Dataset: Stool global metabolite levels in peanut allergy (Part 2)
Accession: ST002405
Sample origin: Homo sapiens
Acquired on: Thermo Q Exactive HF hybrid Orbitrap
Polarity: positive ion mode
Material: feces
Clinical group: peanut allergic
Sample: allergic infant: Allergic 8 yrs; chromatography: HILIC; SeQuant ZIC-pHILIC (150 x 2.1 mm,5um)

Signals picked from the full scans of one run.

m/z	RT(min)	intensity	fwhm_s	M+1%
357.203	9.15	2.6e5	10	-
130.050	9.15	2.5e5	11	-
216.159	9.15	2.3e5	16	-
341.136	9.15	2.2e5	11	-
372.184	9.15	2.2e5	21	-
298.130	9.15	2.0e5	22	-
183.077	9.15	1.9e5	6	-
324.193	9.15	1.8e5	14	-
266.124	9.15	1.8e5	10	-
144.102	9.15	1.8e5	22	-
123.097	9.15	1.7e5	10	-
313.186	9.15	1.4e5	16	-
70.066	9.17	9.3e5	5	-
335.180	9.17	8.4e5	10	-
256.117	9.17	6.5e5	18	-
232.117	9.17	4.1e5	22	-
146.082	9.17	3.5e5	11	-
275.125	9.17	3.3e5	11	-
208.083	9.17	3.2e5	16	-
114.066	9.17	2.8e5	13	-
306.153	9.17	2.4e5	42	-
241.129	9.17	2.2e5	13	-
213.099	9.17	2.1e5	13	-
148.061	9.17	2.1e5	10	-
224.113	9.17	2.0e5	13	-
341.133	9.17	2.0e5	13	-
152.071	9.17	1.6e5	7	-
74.097	9.17	1.5e5	10	-
276.144	9.17	1.4e5	10	-
335.170	9.17	1.3e5	19	-
316.138	9.20	8.7e5	16	-
115.051	9.20	8.0e5	10	-
200.092	9.20	7.0e5	14	-
218.157	9.20	6.3e5	14	-
247.111	9.20	5.5e5	18	-
114.092	9.20	4.5e5	13	-
224.056	9.20	4.4e5	13	-
232.119	9.20	3.9e5	39	-
138.055	9.20	3.7e5	8	-
224.129	9.20	3.7e5	34	-
343.185	9.20	3.1e5	19	-
274.093	9.20	3.1e5	13	-
327.193	9.20	3.0e5	25	-
90.056	9.20	2.9e5	8	-
324.190	9.20	2.8e5	11	-
357.200	9.20	2.7e5	11	-
168.066	9.20	2.6e5	8	-
249.122	9.20	2.4e5	13	-
303.120	9.20	2.4e5	13	-
260.198	9.20	2.2e5	10	-
194.102	9.20	1.8e5	10	-
147.047	9.20	1.5e5	10	-
384.187	9.20	1.3e5	5	-
316.140	9.23	7.7e5	14	-
334.148	9.23	5.0e5	24	-
204.122	9.23	4.6e5	10	-
174.113	9.23	4.1e5	16	-
327.190	9.23	3.8e5	39	-
203.139	9.23	3.7e5	21	-
288.100	9.23	3.6e5	16	-
191.148	9.23	3.6e5	10	-
324.164	9.23	3.1e5	16	-
220.119	9.23	3.0e5	25	-
275.122	9.23	2.9e5	16	-
164.074	9.23	2.5e5	10	-
298.127	9.23	2.5e5	18	-
216.160	9.23	2.3e5	19	-
240.124	9.23	2.2e5	13	-
506.236	9.23	2.1e5	18	-
315.164	9.23	2.1e5	10	-
331.148	9.23	2.0e5	8	-
269.113	9.23	1.8e5	10	-
249.125	9.23	1.7e5	13	-
341.171	9.23	1.6e5	11	-
318.165	9.23	1.5e5	28	-
353.133	9.23	1.5e5	18	-
258.109	9.23	1.5e5	6	-
190.108	9.25	6.8e5	22	-
359.194	9.25	5.2e5	13	-
173.093	9.25	5.2e5	17	-
333.167	9.25	5.0e5	16	17
260.125	9.25	4.9e5	17	-
262.127	9.25	4.9e5	11	-
359.190	9.25	4.7e5	16	-
303.117	9.25	3.3e5	8	-
203.140	9.25	3.1e5	13	-
211.071	9.25	2.9e5	8	-
248.114	9.25	2.1e5	17	-
260.197	9.25	1.9e5	14	-
81.053	9.25	1.8e5	8	-
372.167	9.25	1.7e5	8	-
239.140	9.28	6.0e5	22	-
333.164	9.28	5.5e5	18	15
133.584	9.28	5.4e5	16	-
182.091	9.28	3.5e5	11	-
313.141	9.28	3.2e5	11	-
270.135	9.28	2.9e5	8	-
324.167	9.28	2.7e5	8	-
171.113	9.28	2.6e5	10	-
218.113	9.28	2.5e5	21	-
